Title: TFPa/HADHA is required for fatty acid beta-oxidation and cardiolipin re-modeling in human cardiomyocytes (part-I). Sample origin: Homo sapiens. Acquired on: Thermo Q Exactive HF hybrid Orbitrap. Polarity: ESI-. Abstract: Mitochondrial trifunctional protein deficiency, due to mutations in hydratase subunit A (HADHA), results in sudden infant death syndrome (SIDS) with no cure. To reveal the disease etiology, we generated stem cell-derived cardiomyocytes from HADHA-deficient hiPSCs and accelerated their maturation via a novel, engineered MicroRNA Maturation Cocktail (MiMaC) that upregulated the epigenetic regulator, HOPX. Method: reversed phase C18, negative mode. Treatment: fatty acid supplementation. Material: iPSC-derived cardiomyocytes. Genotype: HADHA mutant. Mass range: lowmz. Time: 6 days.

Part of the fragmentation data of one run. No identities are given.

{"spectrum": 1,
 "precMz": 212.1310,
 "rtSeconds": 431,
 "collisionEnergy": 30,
 "peaks": [[156.0117, 0.183], [148.1122, 1.000], [146.0965, 0.433], [141.0005, 0.281], [136.0427, 0.195], [92.0494, 0.261]]}

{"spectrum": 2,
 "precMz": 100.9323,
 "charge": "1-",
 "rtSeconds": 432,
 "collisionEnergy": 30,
 "peaks": [[100.9665, 0.006], [100.9324, 1.000], [99.9246, 0.683]]}

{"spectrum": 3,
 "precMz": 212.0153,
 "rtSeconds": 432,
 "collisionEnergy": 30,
 "peaks": [[156.0116, 0.204], [148.1122, 1.000], [146.0965, 0.480], [141.0005, 0.317], [136.0426, 0.230], [92.0493, 0.328]]}

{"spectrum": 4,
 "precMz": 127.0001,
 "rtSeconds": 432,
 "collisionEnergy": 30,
 "peaks": [[101.8303, 0.877], [97.5607, 1.000]]}

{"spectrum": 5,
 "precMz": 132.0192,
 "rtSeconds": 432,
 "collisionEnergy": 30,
 "peaks": [[91.0292, 0.451], [77.0134, 1.000]]}

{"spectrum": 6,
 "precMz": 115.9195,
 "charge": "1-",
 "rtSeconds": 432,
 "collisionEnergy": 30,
 "peaks": [[115.9197, 1.000], [99.9243, 0.190], [90.9022, 0.100], [89.0130, 0.404]]}

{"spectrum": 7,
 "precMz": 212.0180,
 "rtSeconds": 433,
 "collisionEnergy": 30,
 "peaks": [[156.0115, 0.205], [148.1122, 1.000], [146.0965, 0.472], [141.0006, 0.317], [136.0427, 0.234], [92.0493, 0.314]]}

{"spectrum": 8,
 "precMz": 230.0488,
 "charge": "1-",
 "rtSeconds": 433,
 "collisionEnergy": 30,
 "peaks": [[220.3323, 1.000], [100.3987, 0.760]]}

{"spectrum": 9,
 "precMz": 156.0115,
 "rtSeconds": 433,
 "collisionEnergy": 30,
 "peaks": [[156.0115, 1.000], [111.1151, 0.010], [95.8879, 0.011], [92.0493, 0.379], [79.9799, 0.013], [78.9720, 0.013]]}

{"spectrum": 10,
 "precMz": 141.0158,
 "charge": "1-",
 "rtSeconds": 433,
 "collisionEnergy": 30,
 "peaks": [[141.0192, 1.000], [94.0302, 0.582]]}

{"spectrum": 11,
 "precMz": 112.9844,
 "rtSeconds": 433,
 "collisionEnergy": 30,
 "peaks": [[107.3740, 1.000], [93.9237, 0.895]]}

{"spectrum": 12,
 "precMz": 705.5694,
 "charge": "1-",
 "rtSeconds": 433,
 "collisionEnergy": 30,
 "peaks": [[645.5312, 1.000], [627.5230, 0.961], [518.9173, 0.069], [341.7575, 0.072], [213.9448, 0.481], [204.9274, 0.060], [134.0718, 0.064]]}

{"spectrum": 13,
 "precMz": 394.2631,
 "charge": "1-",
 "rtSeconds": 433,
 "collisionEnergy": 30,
 "peaks": [[362.0138, 0.609], [259.2431, 0.548], [220.6826, 1.000], [141.6733, 0.489], [126.8544, 0.505], [126.6733, 0.525], [92.3716, 0.542]]}

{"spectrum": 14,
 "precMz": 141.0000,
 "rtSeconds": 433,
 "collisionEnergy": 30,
 "peaks": [[75.5799, 1.000]]}

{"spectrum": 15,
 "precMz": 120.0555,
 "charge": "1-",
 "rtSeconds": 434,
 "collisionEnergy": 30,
 "peaks": [[120.0556, 1.000], [111.1348, 0.057], [85.1466, 0.052]]}

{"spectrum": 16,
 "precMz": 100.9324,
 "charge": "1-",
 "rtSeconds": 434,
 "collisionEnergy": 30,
 "peaks": [[100.9662, 0.007], [100.9324, 1.000], [99.9246, 0.751]]}

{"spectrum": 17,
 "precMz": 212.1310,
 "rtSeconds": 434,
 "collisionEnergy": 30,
 "peaks": [[156.0115, 0.201], [148.1121, 1.000], [146.0965, 0.477], [141.0004, 0.291], [136.0425, 0.217], [134.0268, 0.051], [92.0494, 0.308]]}

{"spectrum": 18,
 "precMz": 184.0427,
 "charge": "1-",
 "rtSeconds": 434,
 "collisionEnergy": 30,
 "peaks": [[184.0428, 1.000], [182.0269, 0.028], [166.0321, 0.145], [157.0514, 0.025], [107.0319, 0.007], [94.9793, 0.028], [78.9843, 0.009], [76.9686, 0.054]]}

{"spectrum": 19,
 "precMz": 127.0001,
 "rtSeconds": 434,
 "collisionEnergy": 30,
 "peaks": [[120.0130, 0.810], [108.8804, 0.769], [108.0505, 0.792], [106.1294, 0.825], [98.8616, 1.000], [86.0359, 0.910], [84.0223, 0.827], [80.0439, 0.847], [77.0803, 0.922], [70.9987, 0.812]]}

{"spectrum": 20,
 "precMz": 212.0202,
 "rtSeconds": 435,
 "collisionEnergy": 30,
 "peaks": [[156.0116, 0.197], [148.1122, 1.000], [146.0964, 0.501], [141.0004, 0.288], [136.0426, 0.220], [134.0271, 0.067], [92.0493, 0.334]]}

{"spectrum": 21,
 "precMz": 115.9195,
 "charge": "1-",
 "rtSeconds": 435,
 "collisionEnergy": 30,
 "peaks": [[115.9195, 1.000], [99.9245, 0.180], [89.0132, 0.573]]}

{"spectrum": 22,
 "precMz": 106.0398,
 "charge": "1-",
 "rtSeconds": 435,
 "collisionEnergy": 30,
 "peaks": [[106.0398, 1.000], [100.7685, 0.028], [93.5921, 0.029], [78.7875, 0.036]]}

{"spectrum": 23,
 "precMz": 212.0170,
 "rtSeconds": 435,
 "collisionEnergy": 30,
 "peaks": [[212.0142, 0.068], [156.0113, 0.185], [148.1121, 1.000], [146.0965, 0.422], [141.0005, 0.267], [136.0428, 0.167], [92.0493, 0.301]]}

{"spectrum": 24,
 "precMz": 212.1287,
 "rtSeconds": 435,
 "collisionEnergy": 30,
 "peaks": [[156.0113, 0.181], [148.1122, 1.000], [146.0965, 0.433], [141.0004, 0.270], [136.0426, 0.206], [134.0270, 0.063], [92.0493, 0.249]]}

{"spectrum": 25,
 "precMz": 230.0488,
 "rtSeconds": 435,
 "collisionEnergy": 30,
 "peaks": [[220.6629, 1.000], [106.8620, 0.631]]}

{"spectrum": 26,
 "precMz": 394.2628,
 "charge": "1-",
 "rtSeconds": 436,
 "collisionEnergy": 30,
 "peaks": [[219.6396, 1.000], [178.9124, 0.520], [109.4156, 0.506], [106.4406, 0.544], [105.8765, 0.663], [104.9560, 0.566]]}

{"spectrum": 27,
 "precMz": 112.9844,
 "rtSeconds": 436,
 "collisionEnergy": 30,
 "peaks": [[95.7614, 1.000]]}

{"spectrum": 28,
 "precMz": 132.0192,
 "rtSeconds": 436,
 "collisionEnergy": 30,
 "peaks": [[105.0446, 0.377], [91.0288, 0.840], [77.0134, 1.000]]}

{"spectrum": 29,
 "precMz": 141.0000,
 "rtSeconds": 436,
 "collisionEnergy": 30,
 "peaks": [[141.0454, 0.204], [141.0196, 1.000]]}

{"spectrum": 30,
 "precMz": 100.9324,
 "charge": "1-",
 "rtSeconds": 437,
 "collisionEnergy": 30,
 "peaks": [[100.9323, 1.000], [99.9246, 0.741]]}

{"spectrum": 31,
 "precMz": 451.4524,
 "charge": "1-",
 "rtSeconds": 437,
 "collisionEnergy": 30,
 "peaks": [[451.4522, 1.000], [112.8598, 0.012]]}

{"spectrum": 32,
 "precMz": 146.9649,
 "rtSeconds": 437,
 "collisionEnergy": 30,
 "peaks": [[119.9715, 0.889], [113.0618, 0.781], [107.9784, 0.929], [92.9895, 0.901], [88.0939, 1.000], [82.0429, 0.842], [78.9448, 0.744], [72.8819, 0.968], [71.8988, 0.883], [70.0912, 0.897]]}

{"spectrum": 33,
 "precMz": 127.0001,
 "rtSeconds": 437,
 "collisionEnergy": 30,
 "peaks": [[113.0512, 0.853], [103.6267, 0.745], [92.9310, 0.761], [78.3559, 1.000]]}

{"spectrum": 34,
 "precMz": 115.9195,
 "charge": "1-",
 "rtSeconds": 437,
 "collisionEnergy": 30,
 "peaks": [[115.9195, 1.000], [99.9246, 0.103], [89.0134, 0.339]]}

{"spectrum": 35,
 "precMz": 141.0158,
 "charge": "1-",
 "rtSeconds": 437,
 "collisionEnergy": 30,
 "peaks": [[141.0191, 1.000], [106.5046, 0.465], [87.6628, 0.461], [71.9601, 0.549]]}

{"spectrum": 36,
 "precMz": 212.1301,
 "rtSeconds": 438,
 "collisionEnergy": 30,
 "peaks": [[156.0116, 0.212], [148.1122, 1.000], [146.0965, 0.464], [141.0004, 0.293], [136.0426, 0.208], [92.0494, 0.269]]}

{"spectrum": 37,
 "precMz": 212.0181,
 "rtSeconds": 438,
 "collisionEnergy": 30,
 "peaks": [[156.0115, 0.195], [148.1121, 1.000], [146.0966, 0.505], [141.0004, 0.333], [136.0428, 0.230], [134.0271, 0.054], [92.0493, 0.338]]}

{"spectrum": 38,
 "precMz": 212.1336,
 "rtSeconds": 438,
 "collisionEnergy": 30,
 "peaks": [[156.0117, 0.185], [148.1122, 1.000], [146.0965, 0.456], [141.0005, 0.279], [136.0426, 0.251], [134.0271, 0.051], [92.0494, 0.280]]}

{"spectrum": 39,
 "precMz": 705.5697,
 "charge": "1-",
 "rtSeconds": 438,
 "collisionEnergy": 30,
 "peaks": [[645.5317, 1.000], [627.5224, 0.755], [469.0448, 0.070], [392.2924, 0.068], [213.9436, 0.425], [178.8596, 0.073], [169.9366, 0.061], [125.8386, 0.060]]}

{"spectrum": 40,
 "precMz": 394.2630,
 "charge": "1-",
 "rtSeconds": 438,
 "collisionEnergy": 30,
 "peaks": [[293.1944, 0.302], [243.3759, 0.331], [217.5495, 1.000], [195.6747, 0.275], [165.8660, 0.285]]}

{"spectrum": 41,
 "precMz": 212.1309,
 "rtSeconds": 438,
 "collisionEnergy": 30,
 "peaks": [[156.0116, 0.222], [148.1122, 1.000], [146.0965, 0.434], [141.0004, 0.274], [136.0427, 0.260], [134.0270, 0.050], [92.0493, 0.287]]}

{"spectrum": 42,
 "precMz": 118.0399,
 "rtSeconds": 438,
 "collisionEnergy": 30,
 "peaks": [[118.0401, 1.000], [100.9248, 0.475], [91.0290, 0.637]]}

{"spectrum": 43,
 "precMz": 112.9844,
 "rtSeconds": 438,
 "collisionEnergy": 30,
 "peaks": [[72.5102, 1.000]]}

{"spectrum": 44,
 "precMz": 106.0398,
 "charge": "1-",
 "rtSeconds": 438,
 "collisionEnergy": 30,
 "peaks": [[106.0399, 1.000]]}

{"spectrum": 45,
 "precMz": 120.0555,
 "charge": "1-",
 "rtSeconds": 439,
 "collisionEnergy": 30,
 "peaks": [[120.0554, 1.000], [81.6189, 0.063], [80.8207, 0.072]]}

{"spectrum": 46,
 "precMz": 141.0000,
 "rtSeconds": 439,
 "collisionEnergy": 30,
 "peaks": [[78.8631, 1.000]]}

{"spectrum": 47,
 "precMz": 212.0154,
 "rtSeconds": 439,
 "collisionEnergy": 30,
 "peaks": [[212.0128, 0.072], [156.0114, 0.200], [148.1122, 1.000], [146.0965, 0.416], [141.0004, 0.300], [136.0425, 0.198], [134.0269, 0.052], [92.0493, 0.282]]}

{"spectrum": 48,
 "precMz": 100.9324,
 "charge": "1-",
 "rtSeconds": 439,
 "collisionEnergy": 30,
 "peaks": [[100.9324, 1.000], [83.9301, 0.006]]}

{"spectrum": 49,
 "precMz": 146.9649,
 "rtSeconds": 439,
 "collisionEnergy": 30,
 "peaks": [[114.6533, 1.000]]}

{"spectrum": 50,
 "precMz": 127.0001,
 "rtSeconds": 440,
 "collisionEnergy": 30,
 "peaks": [[111.9854, 0.811], [111.9398, 1.000]]}

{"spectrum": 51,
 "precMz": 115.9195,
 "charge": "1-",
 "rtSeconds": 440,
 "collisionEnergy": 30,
 "peaks": [[115.9195, 1.000], [99.9244, 0.216], [89.0131, 0.363]]}

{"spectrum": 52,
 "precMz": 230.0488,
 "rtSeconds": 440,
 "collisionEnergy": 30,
 "peaks": [[220.6767, 1.000], [184.0434, 0.832], [116.2448, 0.856], [86.9752, 0.729], [73.0570, 0.611], [70.4859, 0.608]]}

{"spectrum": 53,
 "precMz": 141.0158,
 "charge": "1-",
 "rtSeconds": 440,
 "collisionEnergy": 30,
 "peaks": [[141.0193, 1.000], [130.9921, 0.539], [128.6590, 0.639], [103.0796, 0.467], [80.7847, 0.485], [73.7552, 0.552], [72.2275, 0.563]]}

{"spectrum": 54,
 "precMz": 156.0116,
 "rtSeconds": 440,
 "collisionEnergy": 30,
 "peaks": [[156.0115, 1.000], [145.0590, 0.011], [129.0443, 0.018], [92.0494, 0.416], [79.9799, 0.011], [78.9718, 0.013]]}

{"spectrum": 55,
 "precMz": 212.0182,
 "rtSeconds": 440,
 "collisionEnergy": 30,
 "peaks": [[212.0156, 0.059], [156.0112, 0.230], [148.1122, 1.000], [146.0965, 0.481], [141.0005, 0.324], [136.0425, 0.217], [92.0493, 0.302]]}

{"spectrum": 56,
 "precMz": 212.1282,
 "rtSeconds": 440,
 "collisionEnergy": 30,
 "peaks": [[156.0115, 0.201], [148.1122, 1.000], [146.0965, 0.444], [141.0005, 0.299], [136.0426, 0.208], [134.0271, 0.052], [92.0493, 0.271]]}

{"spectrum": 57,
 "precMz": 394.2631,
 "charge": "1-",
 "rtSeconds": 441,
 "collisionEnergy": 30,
 "peaks": [[219.1495, 1.000], [218.1886, 0.403], [152.8665, 0.372], [118.1011, 0.379], [91.8922, 0.435]]}

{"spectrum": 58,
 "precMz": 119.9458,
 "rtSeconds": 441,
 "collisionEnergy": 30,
 "peaks": [[88.8334, 0.927], [82.1065, 1.000]]}

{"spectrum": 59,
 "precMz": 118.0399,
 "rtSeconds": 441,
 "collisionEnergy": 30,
 "peaks": [[118.0398, 1.000], [100.9247, 0.189], [91.0289, 0.648]]}

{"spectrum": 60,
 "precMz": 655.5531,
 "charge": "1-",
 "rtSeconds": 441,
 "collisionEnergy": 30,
 "peaks": [[217.5482, 1.000], [211.7129, 0.479], [181.1630, 0.517], [149.2280, 0.483], [112.4371, 0.443], [110.4393, 0.463], [100.3060, 0.447], [73.3931, 0.486]]}

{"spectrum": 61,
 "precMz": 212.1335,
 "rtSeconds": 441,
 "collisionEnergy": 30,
 "peaks": [[212.1339, 0.062], [156.0113, 0.203], [148.1122, 1.000], [146.0965, 0.449], [141.0005, 0.293], [136.0428, 0.222], [134.0270, 0.059], [92.0493, 0.327]]}

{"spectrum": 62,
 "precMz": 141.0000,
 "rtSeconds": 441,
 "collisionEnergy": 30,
 "peaks": [[126.8389, 0.829], [114.0079, 1.000], [71.8569, 0.863]]}

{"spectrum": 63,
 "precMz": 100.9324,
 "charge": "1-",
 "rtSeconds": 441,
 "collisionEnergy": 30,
 "peaks": [[100.9324, 1.000], [99.9246, 0.648]]}

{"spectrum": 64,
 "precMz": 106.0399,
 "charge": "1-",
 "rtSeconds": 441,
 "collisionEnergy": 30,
 "peaks": [[106.0400, 1.000], [101.2609, 0.029]]}

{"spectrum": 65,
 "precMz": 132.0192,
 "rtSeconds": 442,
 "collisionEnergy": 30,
 "peaks": [[91.0290, 0.842], [77.0133, 1.000]]}

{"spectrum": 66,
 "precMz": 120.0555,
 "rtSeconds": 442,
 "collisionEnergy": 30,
 "peaks": [[120.0556, 1.000], [107.6098, 0.060], [89.4564, 0.063], [75.3460, 0.060], [70.1576, 0.060]]}

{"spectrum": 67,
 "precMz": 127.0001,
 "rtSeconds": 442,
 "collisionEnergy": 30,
 "peaks": [[122.9491, 0.801], [112.9069, 0.989], [86.7081, 1.000]]}

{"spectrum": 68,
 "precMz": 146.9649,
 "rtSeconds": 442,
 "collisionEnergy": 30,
 "peaks": [[141.2328, 1.000], [91.0583, 0.994]]}

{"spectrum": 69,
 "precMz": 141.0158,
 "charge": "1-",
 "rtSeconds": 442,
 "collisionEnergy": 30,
 "peaks": [[141.0191, 1.000], [136.7862, 0.542], [136.5524, 0.590], [134.1302, 0.539]]}

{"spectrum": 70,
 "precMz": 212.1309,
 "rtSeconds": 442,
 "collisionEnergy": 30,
 "peaks": [[156.0114, 0.208], [148.1122, 1.000], [146.0965, 0.449], [141.0005, 0.302], [136.0426, 0.218], [92.0493, 0.286]]}

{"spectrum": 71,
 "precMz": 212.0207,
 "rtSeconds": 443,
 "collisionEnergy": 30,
 "peaks": [[156.0116, 0.213], [148.1122, 1.000], [146.0965, 0.498], [141.0005, 0.302], [136.0427, 0.206], [134.0271, 0.050], [92.0492, 0.311]]}

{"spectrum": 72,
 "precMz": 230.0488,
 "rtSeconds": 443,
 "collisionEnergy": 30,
 "peaks": [[217.8832, 1.000], [150.7915, 0.377]]}

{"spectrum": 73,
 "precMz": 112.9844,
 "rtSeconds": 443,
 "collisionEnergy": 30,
 "peaks": [[76.9714, 1.000], [76.7983, 0.844], [74.7188, 0.800], [73.5847, 0.842]]}

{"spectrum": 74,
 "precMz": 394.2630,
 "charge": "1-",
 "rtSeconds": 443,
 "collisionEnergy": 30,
 "peaks": [[297.8049, 0.475], [267.7476, 0.458], [217.5686, 1.000]]}

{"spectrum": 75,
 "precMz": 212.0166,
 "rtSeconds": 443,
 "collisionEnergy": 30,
 "peaks": [[156.0115, 0.190], [148.1122, 1.000], [146.0964, 0.473], [141.0004, 0.291], [136.0426, 0.213], [134.0272, 0.054], [92.0493, 0.276]]}

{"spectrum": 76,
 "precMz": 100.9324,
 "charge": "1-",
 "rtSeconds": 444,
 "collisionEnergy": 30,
 "peaks": [[100.9323, 1.000], [87.1246, 0.006], [77.8801, 0.006]]}

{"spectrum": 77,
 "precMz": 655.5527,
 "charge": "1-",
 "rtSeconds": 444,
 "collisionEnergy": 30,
 "peaks": [[217.9390, 1.000], [173.9756, 0.237], [168.0572, 0.231], [129.1633, 0.242], [83.1175, 0.260]]}

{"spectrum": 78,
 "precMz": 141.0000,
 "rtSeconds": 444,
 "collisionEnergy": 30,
 "peaks": [[118.5292, 1.000], [115.3539, 0.817]]}

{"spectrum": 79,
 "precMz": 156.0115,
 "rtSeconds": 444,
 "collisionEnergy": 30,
 "peaks": [[156.0114, 1.000], [143.0703, 0.010], [129.0444, 0.018], [92.0493, 0.389], [79.9798, 0.015], [78.9722, 0.013]]}

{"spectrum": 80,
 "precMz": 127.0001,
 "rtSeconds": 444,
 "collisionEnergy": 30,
 "peaks": [[114.7403, 1.000], [111.2708, 0.909], [98.9440, 0.911], [85.0321, 0.761], [78.2358, 0.903]]}

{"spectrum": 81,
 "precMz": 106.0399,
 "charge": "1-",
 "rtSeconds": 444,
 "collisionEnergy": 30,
 "peaks": [[106.0398, 1.000], [75.6311, 0.031]]}

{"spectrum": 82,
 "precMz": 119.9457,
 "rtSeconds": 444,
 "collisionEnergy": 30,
 "peaks": [[98.7003, 1.000]]}

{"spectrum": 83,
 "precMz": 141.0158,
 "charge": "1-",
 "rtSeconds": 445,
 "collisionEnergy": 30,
 "peaks": [[101.7916, 1.000]]}

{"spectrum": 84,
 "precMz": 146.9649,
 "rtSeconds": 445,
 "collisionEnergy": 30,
 "peaks": [[141.4874, 0.866], [136.1406, 0.853], [129.2565, 0.798], [95.2594, 0.829], [92.4890, 0.833], [90.2662, 0.816], [81.0264, 1.000]]}

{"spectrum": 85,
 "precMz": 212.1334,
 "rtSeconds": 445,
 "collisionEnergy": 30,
 "peaks": [[156.0115, 0.213], [148.1121, 1.000], [146.0965, 0.441], [141.0007, 0.303], [136.0426, 0.208], [134.0268, 0.049], [92.0493, 0.270]]}

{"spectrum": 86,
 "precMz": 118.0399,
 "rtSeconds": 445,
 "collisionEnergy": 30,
 "peaks": [[118.0398, 1.000], [111.9746, 0.109], [100.9248, 0.407], [91.0290, 0.432], [77.0130, 0.108]]}

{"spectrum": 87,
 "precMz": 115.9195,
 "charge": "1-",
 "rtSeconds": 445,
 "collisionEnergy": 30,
 "peaks": [[115.9196, 1.000], [99.9248, 0.207], [89.0133, 0.364]]}

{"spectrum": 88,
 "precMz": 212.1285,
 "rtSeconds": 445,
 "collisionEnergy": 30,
 "peaks": [[156.0116, 0.221], [148.1122, 1.000], [146.0966, 0.462], [141.0005, 0.336], [136.0425, 0.207], [134.0269, 0.063], [92.0493, 0.274]]}

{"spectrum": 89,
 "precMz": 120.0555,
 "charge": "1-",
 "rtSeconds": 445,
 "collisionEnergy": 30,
 "peaks": [[120.0555, 1.000], [98.1716, 0.052]]}

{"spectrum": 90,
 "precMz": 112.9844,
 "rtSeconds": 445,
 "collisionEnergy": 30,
 "peaks": [[100.1874, 0.920], [93.4785, 1.000], [86.1635, 0.975], [70.8700, 0.921]]}

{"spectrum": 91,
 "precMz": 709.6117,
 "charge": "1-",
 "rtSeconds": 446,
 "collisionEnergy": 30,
 "peaks": [[649.6187, 1.000], [541.0327, 0.240], [251.1163, 0.207], [83.0956, 0.187]]}
